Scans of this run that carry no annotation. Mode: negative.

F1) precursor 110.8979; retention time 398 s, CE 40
strong (>30%): 68.9947 110.8978
medium (5-30%): 82.5806

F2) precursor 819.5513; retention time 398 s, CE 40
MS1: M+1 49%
strong (>30%): 61.9873
weak (<5%): 281.2480 279.2324

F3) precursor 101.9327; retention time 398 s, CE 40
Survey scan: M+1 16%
strong (>30%): 101.9339
medium (5-30%): 74.9614 96.2591

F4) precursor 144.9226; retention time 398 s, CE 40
strong (>30%): 61.9873

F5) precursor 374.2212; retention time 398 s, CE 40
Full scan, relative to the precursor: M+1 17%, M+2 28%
strong (>30%): 374.2206 213.8816
medium (5-30%): 303.0615 303.1292 213.8379

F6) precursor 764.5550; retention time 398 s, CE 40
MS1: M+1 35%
strong (>30%): 61.9873
medium (5-30%): 253.2178 716.5225 255.2328 78.9578 303.1059 764.5562 687.5469 281.2479
weak (<5%): 213.1668 168.0416 227.2031 714.5141

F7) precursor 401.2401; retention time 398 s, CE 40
strong (>30%): 61.9873
medium (5-30%): 99.9241 118.8988 58.0129 209.0424 135.9006
weak (<5%): 92.9269

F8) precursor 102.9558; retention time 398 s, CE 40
strong (>30%): 74.9613 80.0233 61.9868

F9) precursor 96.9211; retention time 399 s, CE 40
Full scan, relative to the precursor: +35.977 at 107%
strong (>30%): 96.9210
medium (5-30%): 78.9581 60.0488

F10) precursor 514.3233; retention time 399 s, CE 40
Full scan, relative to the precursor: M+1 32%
strong (>30%): 61.9873
weak (<5%): 219.0833 217.5783 383.8398 66.6976 130.4785 113.4827

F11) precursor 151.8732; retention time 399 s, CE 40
strong (>30%): 151.8732 94.9241
medium (5-30%): 92.9269 118.8988 109.0284 120.8954
weak (<5%): 148.8300 137.8750

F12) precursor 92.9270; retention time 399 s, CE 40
strong (>30%): 92.9269
weak (<5%): 79.9555 70.4396

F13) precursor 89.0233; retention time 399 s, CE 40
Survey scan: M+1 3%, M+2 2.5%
strong (>30%): 89.0234

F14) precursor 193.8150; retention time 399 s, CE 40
strong (>30%): 160.8414
medium (5-30%): 158.8458
weak (<5%): 193.8155

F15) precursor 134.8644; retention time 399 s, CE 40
strong (>30%): 99.9247 134.8678
medium (5-30%): 61.9875

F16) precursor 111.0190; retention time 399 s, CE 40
strong (>30%): 111.0190 68.9944
medium (5-30%): 84.3865 75.8608

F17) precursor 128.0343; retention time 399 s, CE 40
strong (>30%): 61.9873 128.0347

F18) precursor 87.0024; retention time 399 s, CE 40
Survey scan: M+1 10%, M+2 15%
strong (>30%): 87.0023

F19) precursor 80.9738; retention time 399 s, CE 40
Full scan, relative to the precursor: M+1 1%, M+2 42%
strong (>30%): 80.9158
weak (<5%): 80.9382

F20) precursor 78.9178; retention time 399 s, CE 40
strong (>30%): 78.9178
weak (<5%): 78.9383

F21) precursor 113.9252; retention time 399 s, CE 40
strong (>30%): 99.9247 113.9252
medium (5-30%): 97.9304

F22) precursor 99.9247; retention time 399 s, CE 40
strong (>30%): 99.9247
weak (<5%): 83.9296

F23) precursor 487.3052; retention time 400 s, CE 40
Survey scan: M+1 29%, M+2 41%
strong (>30%): 487.3029 283.1104
medium (5-30%): 303.0843 214.0765

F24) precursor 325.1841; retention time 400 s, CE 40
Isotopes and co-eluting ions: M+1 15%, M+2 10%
strong (>30%): 325.1847 183.0118
medium (5-30%): 184.0170 92.9270
weak (<5%): 61.9874 303.0787 197.0268 121.9422 305.6747

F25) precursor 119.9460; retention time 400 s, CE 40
strong (>30%): 61.9873
weak (<5%): 119.9457

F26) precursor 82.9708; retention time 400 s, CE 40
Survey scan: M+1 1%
strong (>30%): 65.2628 80.1273 74.6971 80.0582

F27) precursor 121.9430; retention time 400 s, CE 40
strong (>30%): 61.9873
weak (<5%): 121.9434

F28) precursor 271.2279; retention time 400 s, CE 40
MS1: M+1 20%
strong (>30%): 271.2278 225.2219
medium (5-30%): 94.9243 226.2259
weak (<5%): 92.9267 223.2054 152.8815 96.9204 122.9951 76.9946

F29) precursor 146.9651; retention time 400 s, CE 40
strong (>30%): 61.9873

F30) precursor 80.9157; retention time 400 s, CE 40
strong (>30%): 80.9158
weak (<5%): 80.9386 80.8939

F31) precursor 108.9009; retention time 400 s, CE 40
strong (>30%): 108.9005
medium (5-30%): 87.9198

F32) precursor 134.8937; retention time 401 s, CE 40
strong (>30%): 134.8937
weak (<5%): 99.9246 61.9872

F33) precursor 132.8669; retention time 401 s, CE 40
strong (>30%): 115.9196 132.8668
medium (5-30%): 99.9246 100.9326 116.9199
weak (<5%): 101.9331

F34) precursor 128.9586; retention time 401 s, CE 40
strong (>30%): 61.9873 113.9249
medium (5-30%): 98.9381 91.9633

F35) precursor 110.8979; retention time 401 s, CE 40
strong (>30%): 68.9946 110.8981
medium (5-30%): 58.2806 59.2612 66.4923 80.1401 54.3445

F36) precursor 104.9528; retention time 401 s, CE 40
strong (>30%): 91.0476 66.0995 60.0829 83.9394

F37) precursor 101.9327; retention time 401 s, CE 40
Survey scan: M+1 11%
strong (>30%): 101.9341
medium (5-30%): 74.9614 76.9616 99.9055

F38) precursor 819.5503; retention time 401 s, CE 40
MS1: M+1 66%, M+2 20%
strong (>30%): 61.9873
medium (5-30%): 279.2335 281.2482 769.5580
weak (<5%): 768.5659 770.5737 280.2373 78.9580 282.2516

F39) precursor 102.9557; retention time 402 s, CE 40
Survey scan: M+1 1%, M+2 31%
strong (>30%): 59.0243 74.9600

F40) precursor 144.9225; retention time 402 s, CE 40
strong (>30%): 61.9873
weak (<5%): 115.9192

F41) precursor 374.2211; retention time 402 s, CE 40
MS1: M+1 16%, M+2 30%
strong (>30%): 374.2246 213.8679 303.1251 303.0580
medium (5-30%): 80.0551 148.0085 115.9419

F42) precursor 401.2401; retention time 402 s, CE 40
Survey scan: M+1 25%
strong (>30%): 61.9873
medium (5-30%): 250.3107 53.2941

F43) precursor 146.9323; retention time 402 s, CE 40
strong (>30%): 61.9873

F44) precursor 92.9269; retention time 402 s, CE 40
strong (>30%): 92.9269
weak (<5%): 70.6254

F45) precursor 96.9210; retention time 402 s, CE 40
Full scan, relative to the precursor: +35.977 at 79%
strong (>30%): 96.9209 78.9582
medium (5-30%): 84.0652

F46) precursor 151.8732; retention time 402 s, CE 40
strong (>30%): 151.8732 94.9239
medium (5-30%): 92.9273 118.8991 120.8962
weak (<5%): 104.8646 78.0380

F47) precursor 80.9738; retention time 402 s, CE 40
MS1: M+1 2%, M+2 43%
strong (>30%): 80.9157
weak (<5%): 80.9385

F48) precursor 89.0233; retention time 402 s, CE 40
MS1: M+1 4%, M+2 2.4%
strong (>30%): 89.0233
weak (<5%): 87.0080 80.1413 71.0131

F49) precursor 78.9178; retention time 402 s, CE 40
strong (>30%): 78.9178
weak (<5%): 78.9394

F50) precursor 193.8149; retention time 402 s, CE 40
strong (>30%): 160.8414
medium (5-30%): 158.8459
weak (<5%): 193.8150

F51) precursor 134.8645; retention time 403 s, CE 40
strong (>30%): 99.9247 134.8679
medium (5-30%): 61.9874

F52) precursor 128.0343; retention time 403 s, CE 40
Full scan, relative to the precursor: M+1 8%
strong (>30%): 61.9873 128.0339
medium (5-30%): 65.8954 88.0387

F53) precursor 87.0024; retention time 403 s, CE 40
strong (>30%): 87.0023
weak (<5%): 71.0127 79.9831

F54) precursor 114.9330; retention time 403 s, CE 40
strong (>30%): 99.9247
medium (5-30%): 100.9248 114.9329

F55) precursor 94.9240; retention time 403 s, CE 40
strong (>30%): 94.9240
weak (<5%): 78.9582 56.1863 53.8041

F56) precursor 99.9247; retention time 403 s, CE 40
strong (>30%): 99.9247
weak (<5%): 83.9292

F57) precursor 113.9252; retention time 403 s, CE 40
strong (>30%): 99.9247 113.9253
medium (5-30%): 97.9302
weak (<5%): 99.9481

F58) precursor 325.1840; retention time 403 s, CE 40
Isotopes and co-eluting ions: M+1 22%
strong (>30%): 325.1846 183.0109
medium (5-30%): 184.0161 303.0706 92.9266
weak (<5%): 61.9870 119.9460 50.0112 239.0742 121.9418

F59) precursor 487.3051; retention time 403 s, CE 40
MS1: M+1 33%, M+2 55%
strong (>30%): 487.3045
medium (5-30%): 283.1110 160.8416 94.9236 114.0816 67.0954 119.9453

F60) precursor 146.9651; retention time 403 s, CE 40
strong (>30%): 61.9873

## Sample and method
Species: Homo sapiens
Instrument: Thermo Orbitrap Exploris 120
Material: whole blood
Method: negative ion mode, C18
This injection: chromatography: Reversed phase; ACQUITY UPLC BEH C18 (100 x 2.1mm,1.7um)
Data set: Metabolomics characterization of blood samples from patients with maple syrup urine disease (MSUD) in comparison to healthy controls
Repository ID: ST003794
